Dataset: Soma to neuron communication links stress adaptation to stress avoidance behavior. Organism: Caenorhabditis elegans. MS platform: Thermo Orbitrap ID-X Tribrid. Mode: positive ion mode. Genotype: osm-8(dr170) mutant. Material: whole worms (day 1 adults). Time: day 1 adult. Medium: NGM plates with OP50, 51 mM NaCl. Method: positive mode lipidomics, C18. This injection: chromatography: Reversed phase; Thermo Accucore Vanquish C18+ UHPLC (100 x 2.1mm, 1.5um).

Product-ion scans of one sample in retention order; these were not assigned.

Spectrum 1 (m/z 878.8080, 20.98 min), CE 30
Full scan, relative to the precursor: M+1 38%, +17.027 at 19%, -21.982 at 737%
109.101 99
117.850 66
143.064 62
152.886 64
174.179 76
578.517 80
579.520 89
580.532 100
591.524 89

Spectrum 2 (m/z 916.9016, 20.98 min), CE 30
102.128 100
103.131 22
805.250 11
865.299 10

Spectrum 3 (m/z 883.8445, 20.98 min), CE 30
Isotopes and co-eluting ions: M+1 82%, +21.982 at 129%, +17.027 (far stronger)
95.086 89
130.987 85
188.915 64
343.821 83
403.848 74
601.526 92
756.835 100

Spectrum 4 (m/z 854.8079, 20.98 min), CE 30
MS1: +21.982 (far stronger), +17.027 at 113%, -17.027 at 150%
95.085 91
168.550 90
796.297 100

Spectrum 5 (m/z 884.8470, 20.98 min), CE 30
104.149 71
121.272 78
129.960 100
197.488 84

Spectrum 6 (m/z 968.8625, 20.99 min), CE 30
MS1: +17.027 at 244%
193.777 90
282.106 97
626.198 89
670.493 100

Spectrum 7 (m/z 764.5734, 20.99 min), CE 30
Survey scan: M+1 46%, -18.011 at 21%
94.245 5
102.128 100
103.131 12
502.743 5

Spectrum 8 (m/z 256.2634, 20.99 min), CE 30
84.939 8
194.010 12
222.965 9
256.264 100

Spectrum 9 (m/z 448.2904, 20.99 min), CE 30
88.112 100
102.128 39
168.133 14
238.818 16

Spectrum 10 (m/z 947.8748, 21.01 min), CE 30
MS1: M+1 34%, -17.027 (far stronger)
100.995 4
102.128 100
103.131 16

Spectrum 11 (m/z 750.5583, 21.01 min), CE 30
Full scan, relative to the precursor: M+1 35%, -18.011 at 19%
88.112 100

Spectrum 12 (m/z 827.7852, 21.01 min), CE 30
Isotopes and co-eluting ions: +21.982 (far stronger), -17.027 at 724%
95.086 20
492.913 15
523.473 39
568.532 15
569.540 100
809.399 14
